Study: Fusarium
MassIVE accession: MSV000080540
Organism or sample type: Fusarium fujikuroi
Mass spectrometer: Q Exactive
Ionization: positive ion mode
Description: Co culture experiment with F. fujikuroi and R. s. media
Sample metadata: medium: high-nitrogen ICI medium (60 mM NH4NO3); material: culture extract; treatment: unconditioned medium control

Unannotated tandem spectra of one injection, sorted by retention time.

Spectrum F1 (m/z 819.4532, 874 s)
#mass/charge  Abundance
134.097  1.000
262.144  0.477
234.149  0.214
184.074  0.172
244.133  0.158
362.196  0.115
135.100  0.087
263.147  0.081

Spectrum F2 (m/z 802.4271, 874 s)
#mass/charge  Abundance
134.097  1.000
262.144  0.265
234.149  0.149
244.134  0.092
135.100  0.076
362.196  0.072
184.074  0.057
263.147  0.048

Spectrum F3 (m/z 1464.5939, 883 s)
#mass/charge  Abundance
663.271  1.000
135.081  0.573
227.083  0.510
664.275  0.326
589.235  0.171
254.103  0.105
418.215  0.087
665.269  0.078
107.050  0.055
590.241  0.049

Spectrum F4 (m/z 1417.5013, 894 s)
#mass/charge  Abundance
719.251  1.000
721.249  0.696
229.080  0.512
720.254  0.504
227.083  0.438
683.275  0.421
135.081  0.383
722.253  0.226
684.277  0.200
647.297  0.148

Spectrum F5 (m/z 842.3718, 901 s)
#mass/charge  Abundance
707.319  1.000
722.342  0.792
184.074  0.707
708.323  0.407
723.346  0.356
135.081  0.235
227.083  0.186
534.239  0.115
755.339  0.102
724.350  0.086

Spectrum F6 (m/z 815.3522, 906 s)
#mass/charge  Abundance
184.074  1.000
815.354  0.335
779.377  0.070
89.061  0.053
135.081  0.048
86.097  0.045

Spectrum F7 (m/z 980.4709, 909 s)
#mass/charge  Abundance
135.081  1.000
227.083  0.624
209.118  0.412
325.180  0.249
493.259  0.129
173.096  0.115
229.080  0.086
511.225  0.083
228.086  0.071
136.084  0.066

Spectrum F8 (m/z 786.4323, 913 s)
#mass/charge  Abundance
134.097  1.000
184.074  0.538
246.149  0.252
218.154  0.226
244.134  0.095
135.100  0.078
89.061  0.045
227.084  0.043
247.153  0.043
86.061  0.043

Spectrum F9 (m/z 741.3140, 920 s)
#mass/charge  Abundance
167.026  1.000
227.083  0.586
185.037  0.395
135.081  0.377
134.097  0.274
177.091  0.255
262.144  0.251
244.133  0.244
169.023  0.187
173.096  0.187

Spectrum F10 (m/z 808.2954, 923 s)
#mass/charge  Abundance
227.083  1.000
135.081  0.485
229.080  0.359
228.087  0.168
173.096  0.089
136.084  0.048

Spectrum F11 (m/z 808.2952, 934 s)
#mass/charge  Abundance
227.083  1.000
135.081  0.591
229.080  0.395
228.087  0.165
173.096  0.093
136.084  0.059

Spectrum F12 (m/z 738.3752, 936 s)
#mass/charge  Abundance
135.081  1.000
227.084  0.662
251.164  0.231
325.180  0.223
511.225  0.105
229.080  0.097
173.096  0.092
136.084  0.081
228.087  0.072
117.092  0.053

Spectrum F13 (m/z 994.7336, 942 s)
#mass/charge  Abundance
459.326  1.000
411.326  0.562
460.329  0.339
105.071  0.307
477.336  0.246
337.253  0.203
429.337  0.163
412.329  0.161
478.340  0.087
319.242  0.062

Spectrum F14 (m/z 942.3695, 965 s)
#mass/charge  Abundance
227.083  1.000
229.080  0.351
135.081  0.221
189.091  0.216
228.087  0.163
267.115  0.061
87.045  0.045

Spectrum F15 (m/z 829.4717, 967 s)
#mass/charge  Abundance
244.133  1.000
134.097  0.634
262.144  0.578
245.137  0.200
234.149  0.192
362.196  0.147
263.147  0.112
135.100  0.061
216.139  0.051
363.200  0.047

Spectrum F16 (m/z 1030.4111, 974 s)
#mass/charge  Abundance
895.359  1.000
896.362  0.624
910.382  0.617
911.385  0.407
897.360  0.238
135.081  0.197
912.383  0.166
950.414  0.148
951.418  0.110
119.086  0.103

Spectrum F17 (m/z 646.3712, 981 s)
#mass/charge  Abundance
558.356  1.000
559.359  0.416
100.113  0.229
560.362  0.058

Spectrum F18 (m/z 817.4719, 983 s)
#mass/charge  Abundance
134.097  1.000
184.074  0.492
232.133  0.481
204.139  0.471
332.186  0.102
135.100  0.079
233.136  0.076
205.142  0.059
244.133  0.052

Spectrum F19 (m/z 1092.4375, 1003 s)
#mass/charge  Abundance
227.083  1.000
135.081  0.501
229.080  0.292
228.087  0.148
173.096  0.133
359.141  0.072
107.050  0.071
136.084  0.053

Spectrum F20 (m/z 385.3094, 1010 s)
#mass/charge  Abundance
89.061  1.000
109.102  0.890
135.117  0.832
95.086  0.764
87.045  0.745
81.071  0.708
121.102  0.651
215.180  0.649
161.133  0.600
107.050  0.579

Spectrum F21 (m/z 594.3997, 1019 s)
#mass/charge  Abundance
411.326  1.000
310.310  0.969
412.329  0.313
311.314  0.252
337.252  0.251
309.327  0.196
327.337  0.188
319.242  0.122
355.264  0.103
245.154  0.077
